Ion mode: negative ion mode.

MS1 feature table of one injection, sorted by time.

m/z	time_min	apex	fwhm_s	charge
341.027	10.11	5.0e4	6	-
235.171	10.11	3.9e4	9	-
620.022	10.14	9.0e4	6	-
207.051	10.14	7.6e4	10	-
185.082	10.14	7.1e4	57	-
141.020	10.14	6.2e4	6	-
295.068	10.14	5.4e4	4	-
307.048	10.14	5.3e4	4	-
511.075	10.14	5.0e4	10	-
137.941	10.14	4.4e4	7	-
509.097	10.14	4.0e4	16	-
429.021	10.16	1.4e5	12	1
624.041	10.16	5.3e4	13	-
175.086	10.16	4.3e5	10	-
174.961	10.16	2.6e5	6	-
175.036	10.16	2.0e5	9	-
166.044	10.16	7.5e4	28	-
87.045	10.16	6.2e4	13	-
201.041	10.16	6.2e4	16	-
141.031	10.16	5.2e4	6	-
101.036	10.16	5.0e4	12	-
127.077	10.16	4.5e4	6	-
323.016	10.16	4.2e4	16	-
529.086	10.16	4.0e4	16	-
127.999	10.19	1.8e5	45	-
323.029	10.19	1.2e5	12	-
191.029	10.19	1.1e5	10	-
191.090	10.19	8.1e4	18	-
273.038	10.19	6.9e4	7	-
189.041	10.19	5.3e4	10	-
100.988	10.19	5.2e4	10	-
191.011	10.21	1.6e5	12	-
84.009	10.21	1.1e5	66	-
185.119	10.21	5.4e4	15	-
201.017	10.21	4.7e4	7	-
426.046	10.21	4.3e4	16	-
336.047	10.21	4.1e4	33	-
614.141	10.24	1.1e5	13	1
314.042	10.24	8.4e4	9	-
129.014	10.24	7.9e4	9	-
324.026	10.24	7.1e4	12	-
454.572	10.24	5.8e4	12	-
296.044	10.24	5.6e4	12	-
610.079	10.24	4.4e4	12	-
116.072	10.24	4.0e4	6	-
73.030	10.26	2.8e5	13	-
302.534	10.26	1.9e5	9	-
613.144	10.26	1.3e5	13	-
217.016	10.26	8.8e4	22	-
348.048	10.26	6.0e4	7	-
629.057	10.26	5.6e4	10	-
71.014	10.29	3.9e5	4	-
174.962	10.29	2.1e5	7	-
364.058	10.29	2.0e5	10	-
303.053	10.29	1.7e5	9	1
303.032	10.29	1.6e5	12	2
258.039	10.29	1.6e5	12	-
330.053	10.29	1.5e5	12	-
291.053	10.29	1.3e5	12	-
409.009	10.29	1.1e5	21	1
111.020	10.29	1.0e5	73	-
397.044	10.29	9.7e4	18	-
332.052	10.29	8.3e4	12	-
333.028	10.29	6.6e4	10	-
109.041	10.29	5.3e4	39	-
402.062	10.31	2.2e5	18	-
609.077	10.31	1.8e5	12	-
83.014	10.31	3.6e5	6	-
755.081	10.31	1.2e5	13	-
112.012	10.31	1.1e5	45	-
168.991	10.31	1.0e5	12	-
281.028	10.31	7.3e4	13	-
126.020	10.31	6.2e4	9	-
173.026	10.31	5.7e4	6	-
125.036	10.31	5.2e4	16	-
123.057	10.31	4.9e4	27	-
501.121	10.31	4.6e4	12	-
239.141	10.31	4.4e4	4	-
346.047	10.33	1.4e5	12	-
424.043	10.34	1.8e5	36	-
441.051	10.34	1.4e5	19	1
345.024	10.34	1.3e5	10	-
147.077	10.34	9.8e4	16	-
103.040	10.34	8.1e4	15	-
425.004	10.34	7.9e4	18	1
313.005	10.34	5.7e4	9	-
559.098	10.34	4.1e4	11	-
160.026	10.34	3.9e4	9	-
384.051	10.36	1.4e5	15	-
443.015	10.36	8.3e4	15	-
471.026	10.36	7.9e4	24	1
403.063	10.36	6.9e4	12	-
421.074	10.36	4.3e4	11	-
130.999	10.36	1.5e5	39	-
327.034	10.36	7.1e4	35	-
147.049	10.36	6.4e4	12	-
203.031	10.36	5.7e4	6	-
144.067	10.36	5.7e4	27	-
127.040	10.36	5.0e4	16	-
489.037	10.36	4.4e4	7	-
208.047	10.36	4.3e4	18	-
124.020	10.36	4.1e4	12	-
393.039	10.36	3.9e4	6	-
423.040	10.38	2.3e5	20	-
343.029	10.38	1.0e5	17	-
294.994	10.38	6.7e4	26	-
420.072	10.39	1.3e5	16	-
152.981	10.39	1.2e5	26	-
190.951	10.39	9.6e4	16	-
407.045	10.39	7.3e4	30	-
249.026	10.39	6.5e4	15	-
128.981	10.39	5.7e4	9	-
228.052	10.39	4.9e4	9	-
483.111	10.39	4.6e4	10	-
208.986	10.39	4.1e4	6	-
175.009	10.39	4.0e4	6	-
171.042	10.39	4.0e4	14	-
175.091	10.39	4.0e4	8	-
353.054	10.41	4.1e5	15	1
405.030	10.41	1.4e5	24	-
361.040	10.41	8.7e4	16	-
279.054	10.41	8.1e4	3	-
102.028	10.41	6.9e4	36	-
342.077	10.41	6.2e4	29	-
175.049	10.41	5.1e4	6	-
239.017	10.41	4.6e4	11	-
220.179	10.41	4.5e4	14	-
204.015	10.41	4.3e4	12	-
247.031	10.43	5.0e5	14	-
231.051	10.44	1.6e5	14	-
147.078	10.44	5.5e4	11	-
390.983	10.44	4.8e4	30	-
507.080	10.46	9.4e4	17	-
455.085	10.46	6.7e4	11	-
157.014	10.46	6.5e4	8	-
213.002	10.46	4.5e4	14	-
244.986	10.46	4.3e4	6	-
140.036	10.46	3.9e4	12	-
349.034	10.49	2.2e5	10	-
426.042	10.49	1.0e5	23	-
231.028	10.49	9.2e4	11	-
174.961	10.49	7.2e4	6	-
82.030	10.49	5.1e4	30	-
180.990	10.49	4.3e4	17	-
140.012	10.51	3.0e5	18	-
318.047	10.51	5.6e4	11	-
137.941	10.51	4.2e4	14	-
162.013	10.51	4.1e4	29	-
399.045	10.53	6.3e4	15	-
439.035	10.53	4.1e4	9	-
421.024	10.54	1.0e5	11	-
172.958	10.54	7.2e4	36	-
209.020	10.54	7.1e4	24	-
417.053	10.54	4.0e4	8	-
154.088	10.54	3.9e4	9	-
371.048	10.58	7.9e4	27	-
228.997	10.59	2.4e5	15	-
437.020	10.59	7.7e4	11	1
112.999	10.59	7.4e4	60	-
134.048	10.59	6.5e4	14	-
159.067	10.59	6.0e4	40	-
186.013	10.59	5.0e4	9	-
459.001	10.59	4.4e4	11	-
96.978	10.61	1.2e5	59	-
144.030	10.61	6.3e4	44	-
112.040	10.61	5.5e4	54	-
367.072	10.61	5.5e4	9	-
147.024	10.61	4.9e4	11	-
213.186	10.61	4.7e4	18	-
175.017	10.64	3.3e5	14	-
191.029	10.64	7.5e4	17	-
201.052	10.64	6.1e4	8	-
261.110	10.66	2.2e5	12	-
341.073	10.66	3.6e5	32	-
175.035	10.66	1.2e5	14	-
311.063	10.66	9.1e4	12	-
229.012	10.66	8.1e4	12	-
182.994	10.66	5.9e4	14	-
382.551	10.66	5.6e4	5	-
234.992	10.66	5.2e4	12	-
155.994	10.66	4.8e4	9	-
310.989	10.66	4.5e4	9	-
185.155	10.66	4.1e4	9	-
212.020	10.69	2.3e5	15	-
358.047	10.69	2.1e5	9	-
185.021	10.69	2.1e5	15	-
88.988	10.69	2.0e5	11	-
118.999	10.69	1.6e5	24	-
380.048	10.69	1.3e5	17	-
174.013	10.69	1.1e5	30	-
265.020	10.69	1.1e5	9	-
185.112	10.69	9.9e4	67	-
398.059	10.69	9.4e4	11	-
237.125	10.69	9.2e4	34	-
179.020	10.69	8.5e4	14	-
440.074	10.69	7.6e4	17	-
328.059	10.69	4.9e4	15	-
356.977	10.69	4.8e4	14	-
191.091	10.69	4.5e4	15	-
178.033	10.69	4.1e4	18	-
169.099	10.69	4.1e4	20	-
319.049	10.71	4.3e5	14	1
337.042	10.71	2.2e5	15	1
352.061	10.71	1.3e5	12	-
330.047	10.71	1.2e5	22	-
355.053	10.71	1.0e5	13	-
318.053	10.71	7.8e4	11	-
435.056	10.71	5.5e4	11	-
324.066	10.71	5.1e4	18	-
372.039	10.71	4.0e4	15	-
363.075	10.71	4.2e5	9	-
397.080	10.71	2.5e5	11	-
125.025	10.71	2.1e5	18	-
179.047	10.71	1.6e5	11	-
179.064	10.71	1.5e5	11	-
141.020	10.71	1.5e5	23	-
293.052	10.71	9.4e4	13	-
78.959	10.71	9.2e4	8	-
205.053	10.71	8.2e4	15	-
235.046	10.71	8.0e4	12	-
409.100	10.71	7.1e4	11	-
188.020	10.71	6.7e4	27	-
426.070	10.71	5.8e4	20	-
126.020	10.71	4.8e4	18	-
393.038	10.71	4.3e4	26	-
247.046	10.71	4.2e4	9	-
205.036	10.71	4.1e4	11	-
359.120	10.73	3.7e5	9	-
362.078	10.73	9.2e4	9	-
357.028	10.73	4.8e4	12	-
396.084	10.73	4.8e4	12	-
259.023	10.74	4.8e5	12	-
201.038	10.74	3.7e5	17	-
239.078	10.74	3.2e5	14	1
76.970	10.74	2.9e5	87	-
172.026	10.74	2.5e5	11	-
367.106	10.74	2.4e5	8	1
283.030	10.74	1.9e5	11	-
222.062	10.74	1.0e5	14	-
390.049	10.74	9.6e4	11	-
348.058	10.74	8.0e4	8	-
349.043	10.74	7.4e4	15	-
263.040	10.74	7.4e4	17	-
219.037	10.74	6.7e4	14	-
366.110	10.74	6.2e4	9	-
317.016	10.74	6.0e4	18	-
349.059	10.74	5.4e4	12	-
282.034	10.74	4.8e4	14	-
361.053	10.74	4.6e4	10	-
392.065	10.74	4.2e4	9	-
525.091	10.74	4.1e4	6	-
323.063	10.76	4.3e5	17	-
394.068	10.76	1.8e5	11	-
323.079	10.76	9.9e4	8	-
185.010	10.76	4.6e5	38	1
166.055	10.76	2.3e5	85	-
277.033	10.76	1.9e5	11	-
95.980	10.76	1.8e5	79	-
215.033	10.76	1.4e5	14	-
360.124	10.76	9.1e4	8	-
217.036	10.76	8.4e4	14	-
143.035	10.76	8.3e4	21	-
364.078	10.76	7.4e4	9	-
273.002	10.76	7.2e4	13	-
221.061	10.76	6.6e4	14	-
141.031	10.76	6.5e4	15	-
553.085	10.76	6.4e4	18	-
245.031	10.76	6.2e4	13	-
123.009	10.76	5.7e4	26	-
215.020	10.76	5.7e4	8	-
280.978	10.76	5.7e4	12	-
217.030	10.76	5.7e4	8	-
279.036	10.76	5.2e4	9	-
376.033	10.76	4.9e4	12	-
241.031	10.76	4.6e4	15	-
152.036	10.76	4.6e4	17	-
378.074	10.76	4.5e4	12	-
221.013	10.76	4.2e4	8	-
291.036	10.76	3.9e4	18	-
294.984	10.78	8.4e4	17	-
71.014	10.79	4.5e5	12	-
364.058	10.79	4.2e5	9	-
379.069	10.79	3.6e5	19	-
334.059	10.79	2.9e5	11	1
441.070	10.79	2.7e5	18	1
320.068	10.79	2.4e5	7	-
174.005	10.79	2.0e5	12	-
299.016	10.79	1.9e5	11	-
179.065	10.79	1.9e5	9	-
201.005	10.79	1.5e5	17	-
198.986	10.79	1.5e5	15	-
236.042	10.79	1.4e5	9	-
236.988	10.79	1.4e5	12	-
133.055	10.79	1.4e5	8	-
381.068	10.79	1.2e5	20	-
396.032	10.79	1.1e5	12	-
112.004	10.79	9.7e4	15	-
216.929	10.79	9.0e4	12	-
174.947	10.79	8.9e4	17	-
142.015	10.79	8.9e4	18	-
204.015	10.79	8.1e4	12	-
160.026	10.79	7.0e4	27	-
405.048	10.79	6.9e4	21	-
157.014	10.79	6.8e4	18	-
203.001	10.79	6.6e4	6	-
463.074	10.79	5.6e4	12	-
331.031	10.79	5.5e4	7	-
213.186	10.79	5.5e4	15	-
412.074	10.79	5.0e4	12	-
314.906	10.79	4.9e4	9	-
293.069	10.79	4.9e4	8	-
159.011	10.79	4.9e4	9	-
180.990	10.79	4.8e4	21	-
411.060	10.79	4.7e4	14	-
105.023	10.79	4.3e4	6	-
260.026	10.79	3.9e4	11	1
332.032	10.81	1.1e5	11	-
321.028	10.81	4.5e5	13	1
394.032	10.81	1.8e5	12	-
132.973	10.81	1.5e5	8	-
394.044	10.81	1.1e5	10	-
159.030	10.81	9.6e4	15	-
348.039	10.81	8.9e4	9	-
480.983	10.81	7.6e4	17	1
276.041	10.81	7.1e4	5	-
107.024	10.81	5.6e4	14	-
104.991	10.81	4.3e4	12	-
318.946	10.81	3.9e4	9	-
318.016	10.83	4.3e5	9	-
333.028	10.83	3.5e5	9	1
353.037	10.83	2.9e5	13	-
376.022	10.83	1.8e5	12	-
274.026	10.83	1.7e5	8	1
320.031	10.83	1.2e5	13	-
392.028	10.83	1.2e5	11	-
296.963	10.83	6.4e4	10	-
247.027	10.83	5.4e4	9	-
362.006	10.84	3.2e5	9	-
133.009	10.84	2.2e5	12	-
277.038	10.84	2.0e5	11	-
133.020	10.84	1.8e5	14	-
133.019	10.84	1.7e5	12	-
130.015	10.84	1.3e5	20	-
305.033	10.84	1.3e5	8	-
374.018	10.84	9.4e4	12	-
308.993	10.84	9.2e4	9	-
345.024	10.84	9.0e4	11	-
369.032	10.84	6.9e4	12	-
224.979	10.84	5.8e4	9	-
315.017	10.84	5.2e4	9	-
373.022	10.84	4.9e4	9	-
235.992	10.84	4.8e4	8	-
364.021	10.84	4.7e4	11	-
509.060	10.84	4.4e4	14	-
285.019	10.84	4.3e4	14	-
127.052	10.84	4.3e4	11	-
235.171	10.84	4.1e4	6	-
350.054	10.86	4.0e4	12	-
135.019	10.86	3.9e5	14	-
175.087	10.86	8.6e4	8	-
179.121	10.86	7.5e4	8	-
137.028	10.86	5.4e4	11	-
109.041	10.86	4.4e4	11	-
476.048	10.86	4.0e4	14	-
105.048	10.86	4.0e4	6	-
71.014	10.89	4.3e5	19	-
78.959	10.89	2.8e5	6	-
318.047	10.89	2.4e5	10	-
365.018	10.89	2.1e5	11	-
347.003	10.89	1.9e5	8	-
133.055	10.89	1.7e5	8	-
445.054	10.89	1.6e5	11	-
86.025	10.89	1.5e5	23	-
446.051	10.89	1.1e5	11	-
229.036	10.89	1.0e5	13	-
194.947	10.89	1.0e5	14	-
178.008	10.89	9.4e4	17	-
158.010	10.89	8.9e4	17	-
153.020	10.89	8.5e4	24	-
176.936	10.89	7.5e4	14	-
233.155	10.89	6.1e4	9	-
460.053	10.89	5.5e4	14	1
447.047	10.89	5.1e4	11	-
359.007	10.89	4.7e4	12	-
507.044	10.89	4.6e4	9	1
387.011	10.89	4.3e4	6	-
131.015	10.89	4.2e4	6	-
465.069	10.89	4.1e4	11	-
264.161	10.89	4.1e4	8	-
465.089	10.91	1.2e5	12	-
303.036	10.91	6.7e4	14	-
355.016	10.91	4.0e4	11	-
129.092	10.91	6.3e4	53	-
463.054	10.91	5.7e4	9	-
273.073	10.91	4.6e4	12	-
166.023	10.91	4.0e4	6	-
321.047	10.93	3.4e5	12	1
507.080	10.93	8.2e4	9	-
170.994	10.94	1.1e5	12	-
625.950	10.94	7.8e4	8	-
